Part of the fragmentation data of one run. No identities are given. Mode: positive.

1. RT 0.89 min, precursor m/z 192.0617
very strong, > 50 %: 128.0195
strong, 20–50 %: 146.0299
medium, 5–20 %: 59.0500 82.0145 86.9943 100.0248 105.0049 110.0091 129.0221 130.0185
weak, ≤ 5 %: 118.0352 147.0336 151.0367

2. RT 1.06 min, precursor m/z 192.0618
very strong, > 50 %: 128.0193
strong, 20–50 %: 146.0297
medium, 5–20 %: 59.0500 86.9943 100.0248 105.0038 110.0103 129.0222 130.0185 166.9814
weak, ≤ 5 %: 82.0152 118.0353 147.0311 151.0362

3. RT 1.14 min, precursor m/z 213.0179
very strong, > 50 %: 84.9604 88.9532
strong, 20–50 %: 88.0764 102.9707 143.9968
medium, 5–20 %: 106.9646 125.9864 129.9806 141.0019 147.9919
weak, ≤ 5 %: 81.0711 95.0503 95.0866 162.0089

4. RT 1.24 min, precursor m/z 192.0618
very strong, > 50 %: 128.0194
strong, 20–50 %: 146.0299
medium, 5–20 %: 59.0501 82.0153 86.9943 100.0249 105.0037 110.0104 118.0353 129.0221 130.0168
weak, ≤ 5 %: 68.9836 147.0333 151.0362

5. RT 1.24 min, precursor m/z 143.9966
very strong, > 50 %: 121.9664
medium, 5–20 %: 62.9299 79.0186 84.9604 88.0238 103.9574 120.0253
weak, ≤ 5 %: 102.9709

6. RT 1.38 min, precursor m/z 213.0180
very strong, > 50 %: 84.9604 88.9532
strong, 20–50 %: 88.0763 143.9969
medium, 5–20 %: 102.9718 106.9652 125.9881 129.9804 141.0017 147.9915
weak, ≤ 5 %: 95.0498 120.9817 177.1297 195.1414

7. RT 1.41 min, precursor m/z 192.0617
very strong, > 50 %: 128.0194
strong, 20–50 %: 100.0248 146.0318
medium, 5–20 %: 59.0500 82.0145 86.9943 105.0038 110.0104 118.0353 129.0222 130.0185 166.9814
weak, ≤ 5 %: 68.9829 151.0361

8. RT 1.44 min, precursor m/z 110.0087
very strong, > 50 %: 67.0556 108.0824
strong, 20–50 %: 81.0710

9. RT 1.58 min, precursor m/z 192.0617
very strong, > 50 %: 128.0195
strong, 20–50 %: 100.0249 146.0299
medium, 5–20 %: 59.0501 68.9829 82.0145 86.9942 105.0038 110.0092 118.0354 129.0206 130.0185
weak, ≤ 5 %: 147.0330 166.9835

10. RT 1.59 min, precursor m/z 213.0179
very strong, > 50 %: 84.9603 88.9533
strong, 20–50 %: 88.0763 143.9967
medium, 5–20 %: 102.9720 106.9645 120.9821 125.9878 129.9805 141.0022 147.9898
weak, ≤ 5 %: 95.0867 107.0867 195.1245

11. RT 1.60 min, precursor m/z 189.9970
very strong, > 50 %: 128.0194
strong, 20–50 %: 146.0299 166.9813
medium, 5–20 %: 86.9942 100.0249 105.0038 110.0091 124.9597 149.0253 164.9833
weak, ≤ 5 %: 82.0145 118.0365 122.9629 151.0360

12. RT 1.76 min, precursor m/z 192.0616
very strong, > 50 %: 128.0194
strong, 20–50 %: 100.0248 146.0298
medium, 5–20 %: 59.0500 82.0144 86.9933 105.0037 110.0103 129.0222 130.0184 151.0360
weak, ≤ 5 %: 68.9836 118.0365 147.0330

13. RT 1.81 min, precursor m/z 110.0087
very strong, > 50 %: 67.0557 108.0823
strong, 20–50 %: 108.0757
medium, 5–20 %: 82.0665

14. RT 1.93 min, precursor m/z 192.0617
very strong, > 50 %: 128.0194
strong, 20–50 %: 146.0297
medium, 5–20 %: 59.0500 86.9942 100.0248 105.0036 110.0090 129.0221 130.0184
weak, ≤ 5 %: 82.0144 118.0351 147.0331 151.0359 166.9816

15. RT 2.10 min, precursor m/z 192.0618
very strong, > 50 %: 128.0194
strong, 20–50 %: 146.0298
medium, 5–20 %: 59.0500 82.0153 86.9943 100.0249 105.0037 110.0103 118.0352 129.0223 130.0185
weak, ≤ 5 %: 147.0312 151.0357 166.9814

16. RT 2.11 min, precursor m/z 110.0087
very strong, > 50 %: 67.0556 108.0824
strong, 20–50 %: 81.0713
medium, 5–20 %: 65.9062

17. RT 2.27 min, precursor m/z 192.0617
very strong, > 50 %: 128.0194
strong, 20–50 %: 100.0249 146.0298
medium, 5–20 %: 59.0500 82.0145 86.9934 105.0037 110.0091 118.0352 129.0206 130.0169 151.0356
weak, ≤ 5 %: 68.9836 166.9814

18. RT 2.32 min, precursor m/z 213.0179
very strong, > 50 %: 84.9603 88.9531
strong, 20–50 %: 88.0763 143.9968
medium, 5–20 %: 102.9717 106.9647 125.9878 147.9916
weak, ≤ 5 %: 89.0610 95.0869 129.9805 135.1183 141.0017 195.1399

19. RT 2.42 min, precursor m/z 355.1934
very strong, > 50 %: 185.0407 269.1096
strong, 20–50 %: 270.1129 355.1941
medium, 5–20 %: 90.9782 186.0470
weak, ≤ 5 %: 269.0824

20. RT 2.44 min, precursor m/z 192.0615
very strong, > 50 %: 128.0194
strong, 20–50 %: 146.0298
medium, 5–20 %: 59.0500 86.9943 100.0248 105.0037 110.0090 129.0221 130.0168 151.0363
weak, ≤ 5 %: 82.0153 118.0351 147.0330 166.9837

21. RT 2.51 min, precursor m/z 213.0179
very strong, > 50 %: 84.9603 88.9531
strong, 20–50 %: 88.0763 125.9879 143.9967 147.9902
medium, 5–20 %: 102.9719 106.9646 129.9803
weak, ≤ 5 %: 57.0712 81.0711 93.0712 95.0866 195.1410

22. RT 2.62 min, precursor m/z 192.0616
very strong, > 50 %: 128.0195
strong, 20–50 %: 146.0299
medium, 5–20 %: 59.0500 86.9943 100.0249 105.0038 110.0091 129.0222 130.0185 151.0357
weak, ≤ 5 %: 82.0145 118.0351 147.0309 166.9818

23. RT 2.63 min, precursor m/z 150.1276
very strong, > 50 %: 89.0603 128.0193
strong, 20–50 %: 100.0247 105.0037 150.1276
medium, 5–20 %: 68.9836 82.0144 86.9942 110.0103 118.0353 129.0222 134.0601 146.0316
weak, ≤ 5 %: 73.0661

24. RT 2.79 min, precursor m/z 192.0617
very strong, > 50 %: 128.0194
strong, 20–50 %: 146.0298
medium, 5–20 %: 59.0500 82.0145 86.9934 100.0248 105.0037 110.0091 129.0222 130.0185
weak, ≤ 5 %: 118.0352 147.0333 151.0357 166.9838

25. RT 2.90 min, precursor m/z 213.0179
very strong, > 50 %: 84.9603 88.9532
strong, 20–50 %: 88.0772 102.9718 143.9987 147.9901
medium, 5–20 %: 106.9648 125.9879 129.9809
weak, ≤ 5 %: 95.0866 107.0870 145.8891 180.1663

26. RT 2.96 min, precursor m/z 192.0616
very strong, > 50 %: 128.0195
strong, 20–50 %: 146.0299
medium, 5–20 %: 59.0500 82.0145 86.9943 100.0249 105.0037 110.0091 129.0206 130.0185 151.0356
weak, ≤ 5 %: 118.0353 166.9813

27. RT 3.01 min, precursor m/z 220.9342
very strong, > 50 %: 87.0447 90.9773
strong, 20–50 %: 111.9698
medium, 5–20 %: 68.0390 84.9612 112.9681 149.0244

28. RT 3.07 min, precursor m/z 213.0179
very strong, > 50 %: 84.9604 88.9532
strong, 20–50 %: 88.0763 102.9718 143.9967 147.9916
medium, 5–20 %: 106.9649 125.9881 129.9803
weak, ≤ 5 %: 92.1173 99.0448 135.1192 141.0021 158.0285

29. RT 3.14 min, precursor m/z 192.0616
very strong, > 50 %: 128.0195
strong, 20–50 %: 146.0299
medium, 5–20 %: 59.0500 82.0153 86.9943 100.0249 105.0038 110.0091 129.0222 130.0185 151.0358
weak, ≤ 5 %: 118.0366 147.0330 166.9816

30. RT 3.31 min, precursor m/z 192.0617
very strong, > 50 %: 128.0194
strong, 20–50 %: 146.0299
medium, 5–20 %: 59.0500 82.0144 86.9943 100.0249 105.0037 110.0103 118.0355 129.0222 130.0168 151.0355
weak, ≤ 5 %: 147.0331 166.9812

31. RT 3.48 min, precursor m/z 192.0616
very strong, > 50 %: 128.0193
strong, 20–50 %: 146.0298
medium, 5–20 %: 59.0500 82.0144 86.9942 100.0248 105.0048 110.0103 118.0365 129.0221 130.0184
weak, ≤ 5 %: 147.0329 151.0356 166.9815

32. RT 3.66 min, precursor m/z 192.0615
very strong, > 50 %: 128.0193
strong, 20–50 %: 146.0298
medium, 5–20 %: 59.0500 82.0152 86.9943 100.0259 105.0036 110.0103 129.0221 130.0184
weak, ≤ 5 %: 118.0352 147.0330 151.0360

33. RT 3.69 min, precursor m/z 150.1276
very strong, > 50 %: 89.0604 128.0195 150.1279
strong, 20–50 %: 100.0249 105.0037 146.0299
medium, 5–20 %: 82.0144 86.9943 110.0092 118.0353 123.0155 129.0224 134.0605
weak, ≤ 5 %: 147.0332

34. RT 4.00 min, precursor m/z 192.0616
very strong, > 50 %: 128.0194
strong, 20–50 %: 146.0298
medium, 5–20 %: 59.0500 82.0144 86.9933 100.0248 105.0038 110.0090 118.0351 129.0204 130.0167 151.0358
weak, ≤ 5 %: 147.0331 166.9814

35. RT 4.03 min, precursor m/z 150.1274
very strong, > 50 %: 89.0603 128.0194 150.1277
strong, 20–50 %: 100.0248 105.0048 146.0298
medium, 5–20 %: 68.9836 82.0145 86.9933 110.0102 118.0351 129.0207 134.0604
weak, ≤ 5 %: 123.0153

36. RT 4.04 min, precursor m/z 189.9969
very strong, > 50 %: 128.0193
strong, 20–50 %: 146.0297
medium, 5–20 %: 86.9943 100.0248 105.0048 110.0104 124.9613 149.0253 151.0355 164.9855 166.9838
weak, ≤ 5 %: 82.0153 118.0366 122.9616

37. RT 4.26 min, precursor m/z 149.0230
very strong, > 50 %: 123.9644 128.0192
strong, 20–50 %: 64.9280 89.0602
medium, 5–20 %: 73.0656 86.9932 100.0249 105.0037 110.0102 118.0350 146.0316 149.0251
weak, ≤ 5 %: 59.0504 105.9554

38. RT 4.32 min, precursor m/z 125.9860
very strong, > 50 %: 124.0886
strong, 20–50 %: 84.9603 124.0779
medium, 5–20 %: 81.0713 102.9714
weak, ≤ 5 %: 58.0663 83.0614 86.0611 99.0820 103.9153 106.0666 109.1025 124.0415

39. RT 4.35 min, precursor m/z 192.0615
very strong, > 50 %: 128.0194
strong, 20–50 %: 146.0299
medium, 5–20 %: 59.0500 86.9932 100.0248 105.0037 110.0090 129.0221 130.0168 151.0357
weak, ≤ 5 %: 82.0144 118.0352 147.0311 166.9817

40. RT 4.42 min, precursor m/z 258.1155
very strong, > 50 %: 171.0252 172.0314 258.1161
medium, 5–20 %: 85.0776 173.0372 191.0265

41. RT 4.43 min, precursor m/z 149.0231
very strong, > 50 %: 123.9645
strong, 20–50 %: 64.9280 89.0603 100.0248 128.0193
medium, 5–20 %: 82.0154 86.9942 105.0037 110.0103 118.0353 124.9693 146.0318 149.0234
weak, ≤ 5 %: 146.9825

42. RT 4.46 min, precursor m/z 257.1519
very strong, > 50 %: 171.0251
medium, 5–20 %: 85.0766 172.0285

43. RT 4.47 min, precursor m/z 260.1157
very strong, > 50 %: 171.0250 172.0284 258.1125
medium, 5–20 %: 85.0766 173.0304
weak, ≤ 5 %: 86.0797

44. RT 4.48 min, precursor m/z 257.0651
very strong, > 50 %: 171.0251
medium, 5–20 %: 85.0767 172.0284

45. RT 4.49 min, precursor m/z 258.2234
very strong, > 50 %: 171.0252
medium, 5–20 %: 85.0767 172.0286

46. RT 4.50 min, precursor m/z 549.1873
very strong, > 50 %: 171.0252 257.1094
medium, 5–20 %: 257.0842 258.1133
weak, ≤ 5 %: 85.0773 172.0308

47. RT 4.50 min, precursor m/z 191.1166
very strong, > 50 %: 128.0193
medium, 5–20 %: 82.0153 86.9943 100.0247 105.0048 110.0103 129.0205 146.0298 151.0354 166.9813
weak, ≤ 5 %: 59.0500 118.0365

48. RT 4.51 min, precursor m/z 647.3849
very strong, > 50 %: 171.0253 257.1093
medium, 5–20 %: 172.0298 258.1122

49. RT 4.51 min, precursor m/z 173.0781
very strong, > 50 %: 171.0252
strong, 20–50 %: 105.0340
medium, 5–20 %: 77.0394 95.0498 106.0374 171.1491 173.0785
weak, ≤ 5 %: 72.0452 89.0716

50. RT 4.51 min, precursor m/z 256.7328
very strong, > 50 %: 171.0252
medium, 5–20 %: 85.0767 172.0285

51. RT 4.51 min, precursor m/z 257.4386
very strong, > 50 %: 171.0251
medium, 5–20 %: 85.0767 172.0284

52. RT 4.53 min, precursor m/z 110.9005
very strong, > 50 %: 67.0556 69.0462 70.0663 74.0502 101.9568 109.0773 109.1029

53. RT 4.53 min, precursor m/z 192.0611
very strong, > 50 %: 128.0193
strong, 20–50 %: 146.0297
medium, 5–20 %: 59.0500 86.9942 100.0247 105.0037 110.0103 129.0220 130.0168 151.0355
weak, ≤ 5 %: 82.0152 118.0364 147.0330

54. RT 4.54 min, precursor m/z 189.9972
very strong, > 50 %: 128.0194
strong, 20–50 %: 146.0298
medium, 5–20 %: 86.9943 100.0249 105.0049 110.0091 118.0352 151.0357 164.9832 166.9815
weak, ≤ 5 %: 82.0145 124.9597 149.0237

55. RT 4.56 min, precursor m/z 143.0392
very strong, > 50 %: 121.9663
medium, 5–20 %: 62.9299 79.0185 88.0237 103.9572
weak, ≤ 5 %: 59.0612 70.0140 84.9612 120.0238

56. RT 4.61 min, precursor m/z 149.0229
very strong, > 50 %: 123.9645
strong, 20–50 %: 64.9286 89.0603 128.0193
medium, 5–20 %: 82.0153 86.9943 100.0248 105.0037 118.0365 124.9695 146.0300 149.0232
weak, ≤ 5 %: 105.9553 110.0103

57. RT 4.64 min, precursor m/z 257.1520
very strong, > 50 %: 171.0252
medium, 5–20 %: 85.0766 172.0285

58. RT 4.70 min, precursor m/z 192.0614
very strong, > 50 %: 128.0193
strong, 20–50 %: 146.0297
medium, 5–20 %: 59.0500 86.9943 100.0248 105.0036 110.0103 129.0221 130.0184 151.0356
weak, ≤ 5 %: 82.0144 118.0352 147.0310

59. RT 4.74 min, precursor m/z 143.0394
very strong, > 50 %: 121.9664
medium, 5–20 %: 62.9299 79.0185 88.0237 103.9572
weak, ≤ 5 %: 59.0612 120.0239

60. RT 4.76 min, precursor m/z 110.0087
very strong, > 50 %: 108.0821
strong, 20–50 %: 67.0554 69.0458
medium, 5–20 %: 70.0663

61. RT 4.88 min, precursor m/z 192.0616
very strong, > 50 %: 128.0195
strong, 20–50 %: 146.0299
medium, 5–20 %: 59.0500 82.0153 86.9943 100.0249 105.0049 110.0104 118.0354 129.0222 130.0186 151.0357
weak, ≤ 5 %: 147.0312 166.9818

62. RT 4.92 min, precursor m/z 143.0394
very strong, > 50 %: 121.9664
medium, 5–20 %: 62.9299 79.0185 88.0237 103.9572
weak, ≤ 5 %: 59.0613

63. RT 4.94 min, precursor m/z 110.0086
very strong, > 50 %: 108.0822
strong, 20–50 %: 67.0554 69.0458 84.0455

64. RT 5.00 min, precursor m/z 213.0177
very strong, > 50 %: 84.9603 88.9532
strong, 20–50 %: 88.0772 143.9986 147.9918
medium, 5–20 %: 102.9719 106.9648 125.9878 195.1240 195.1401
weak, ≤ 5 %: 89.0609 129.9805 141.0017 171.1517

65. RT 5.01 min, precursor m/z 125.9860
very strong, > 50 %: 124.0872
strong, 20–50 %: 84.9612
medium, 5–20 %: 81.0713 124.0777
weak, ≤ 5 %: 58.0663 83.0506 83.0621 124.0407

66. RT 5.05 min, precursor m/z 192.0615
very strong, > 50 %: 128.0194
strong, 20–50 %: 146.0299
medium, 5–20 %: 59.0500 82.0145 86.9943 100.0249 105.0037 110.0104 118.0352 129.0222 130.0168 151.0357
weak, ≤ 5 %: 147.0329 148.0272

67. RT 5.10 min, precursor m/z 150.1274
very strong, > 50 %: 89.0603 128.0194 150.1277
strong, 20–50 %: 100.0248 105.0036 146.0299
medium, 5–20 %: 82.0144 86.9942 110.0090 118.0350 129.0222 134.0600
weak, ≤ 5 %: 59.0504 68.9836

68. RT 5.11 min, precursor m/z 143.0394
very strong, > 50 %: 121.9664
medium, 5–20 %: 62.9299 79.0185 88.0238 103.9560
weak, ≤ 5 %: 59.0612 120.0237

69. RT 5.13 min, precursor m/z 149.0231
very strong, > 50 %: 123.9645
strong, 20–50 %: 64.9280 128.0210
medium, 5–20 %: 86.9943 89.0612 100.0249 105.0038 105.9554 110.0106 118.0366 124.9693 146.0298 146.9823 149.0234

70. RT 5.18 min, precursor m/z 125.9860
very strong, > 50 %: 124.0870
medium, 5–20 %: 81.0710 84.9612 124.0404
weak, ≤ 5 %: 58.0664 101.9712 106.0667 124.0321

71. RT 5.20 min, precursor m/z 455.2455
very strong, > 50 %: 185.0411 269.1095
strong, 20–50 %: 313.1049 399.1850 413.2755
medium, 5–20 %: 186.0467 193.1865 242.0086 265.2007 281.7521

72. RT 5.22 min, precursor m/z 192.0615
very strong, > 50 %: 128.0194
strong, 20–50 %: 146.0298
medium, 5–20 %: 59.0500 82.0153 86.9943 100.0248 105.0037 110.0103 129.0221 130.0185 151.0355
weak, ≤ 5 %: 118.0366 147.0329 166.9816

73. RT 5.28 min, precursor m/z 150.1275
very strong, > 50 %: 89.0602 128.0193 150.1276
strong, 20–50 %: 100.0248 105.0037 146.0298
medium, 5–20 %: 68.9835 82.0153 86.9942 110.0090 118.0365 129.0222 134.0619
weak, ≤ 5 %: 73.0656

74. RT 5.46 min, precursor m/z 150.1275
very strong, > 50 %: 89.0603 128.0193 150.1277
strong, 20–50 %: 100.0248 105.0037 146.0298
medium, 5–20 %: 68.9836 82.0145 86.9933 110.0103 118.0352 129.0223 134.0618

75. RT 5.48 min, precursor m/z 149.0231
very strong, > 50 %: 123.9646
strong, 20–50 %: 64.9281 89.0603 128.0194
medium, 5–20 %: 100.0249 105.0037 146.0318 146.9825 149.0236
weak, ≤ 5 %: 82.0153 86.9942 110.0105 118.0365 124.9696

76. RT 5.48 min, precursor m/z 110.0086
very strong, > 50 %: 108.0824
strong, 20–50 %: 67.0553 69.0460 70.0664

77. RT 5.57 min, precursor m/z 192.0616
very strong, > 50 %: 128.0195
strong, 20–50 %: 146.0299
medium, 5–20 %: 59.0501 82.0145 86.9943 100.0249 105.0037 110.0091 129.0206 130.0185 151.0358
weak, ≤ 5 %: 118.0353 147.0312 148.0293

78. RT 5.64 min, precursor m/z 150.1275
very strong, > 50 %: 89.0602 128.0193 150.1277
strong, 20–50 %: 100.0247 105.0037 146.0298
medium, 5–20 %: 68.9835 82.0152 86.9934 110.0093 118.0365 129.0204 134.0602
weak, ≤ 5 %: 73.0659

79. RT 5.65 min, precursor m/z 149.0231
very strong, > 50 %: 123.9646
strong, 20–50 %: 64.9280 128.0194
medium, 5–20 %: 86.9943 89.0613 100.0249 105.0049 105.9554 118.0367 124.9694 146.0299 146.9825 149.0254
weak, ≤ 5 %: 110.0104

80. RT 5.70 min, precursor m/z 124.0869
very strong, > 50 %: 122.0967 124.0871
medium, 5–20 %: 79.0193 88.0239
weak, ≤ 5 %: 56.9659 83.0616 84.9609 106.0665

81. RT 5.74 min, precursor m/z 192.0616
very strong, > 50 %: 128.0194
strong, 20–50 %: 146.0298
medium, 5–20 %: 59.0500 82.0144 86.9943 100.0248 105.0037 110.0103 118.0352 129.0221 130.0185 151.0356
weak, ≤ 5 %: 147.0332 148.0274

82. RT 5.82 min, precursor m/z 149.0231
very strong, > 50 %: 123.9646
strong, 20–50 %: 128.0194
medium, 5–20 %: 64.9281 86.9934 89.0603 100.0248 105.0038 105.9554 118.0366 146.0299 146.9804 149.0235
weak, ≤ 5 %: 82.0153 124.9693

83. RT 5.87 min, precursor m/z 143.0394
very strong, > 50 %: 121.9663
medium, 5–20 %: 62.9298 79.0185 88.0237 103.9571
weak, ≤ 5 %: 59.0612

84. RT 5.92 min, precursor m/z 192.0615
very strong, > 50 %: 128.0194
strong, 20–50 %: 146.0298
medium, 5–20 %: 59.0500 86.9942 100.0248 105.0036 110.0090 129.0204 130.0184 151.0354
weak, ≤ 5 %: 82.0145 118.0351 147.0307 166.9813

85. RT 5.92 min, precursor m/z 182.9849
very strong, > 50 %: 84.9604 113.9654
strong, 20–50 %: 98.9847 102.9708 131.9760 143.9967
medium, 5–20 %: 72.9387 90.9492 125.9879 127.0172 141.9607 159.9695
weak, ≤ 5 %: 120.9820 162.0089

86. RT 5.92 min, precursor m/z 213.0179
very strong, > 50 %: 84.9604 88.9532
strong, 20–50 %: 88.0764 143.9968 147.9897
medium, 5–20 %: 102.9714 106.9646 125.9878 129.9805
weak, ≤ 5 %: 81.0713 95.0868 135.1184 147.9814 166.0017

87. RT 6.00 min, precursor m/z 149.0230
very strong, > 50 %: 123.9645
strong, 20–50 %: 64.9280 128.0194
medium, 5–20 %: 86.9942 89.0603 100.0248 105.0048 146.0297 146.9804 149.0253
weak, ≤ 5 %: 82.0153 105.9555 118.0366 124.9693

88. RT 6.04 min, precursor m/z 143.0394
very strong, > 50 %: 121.9664
medium, 5–20 %: 62.9299 79.0185 88.0237 103.9559
weak, ≤ 5 %: 59.0612

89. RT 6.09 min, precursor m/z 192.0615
very strong, > 50 %: 128.0193
strong, 20–50 %: 146.0298
medium, 5–20 %: 59.0500 86.9942 100.0248 105.0036 110.0089 118.0352 129.0220 130.0183 151.0356
weak, ≤ 5 %: 82.0144 147.0331

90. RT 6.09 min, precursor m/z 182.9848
very strong, > 50 %: 84.9603 113.9640
strong, 20–50 %: 98.9847 131.9743
medium, 5–20 %: 72.9385 102.9719 123.0820 125.9880 127.0172 141.9604 143.9985 159.9713 162.0094
weak, ≤ 5 %: 90.9488

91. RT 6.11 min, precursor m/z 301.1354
very strong, > 50 %: 185.0411
strong, 20–50 %: 269.1101
medium, 5–20 %: 90.9774 186.0465
weak, ≤ 5 %: 89.0606

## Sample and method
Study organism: Law enforcement seizures, Powder
Sample: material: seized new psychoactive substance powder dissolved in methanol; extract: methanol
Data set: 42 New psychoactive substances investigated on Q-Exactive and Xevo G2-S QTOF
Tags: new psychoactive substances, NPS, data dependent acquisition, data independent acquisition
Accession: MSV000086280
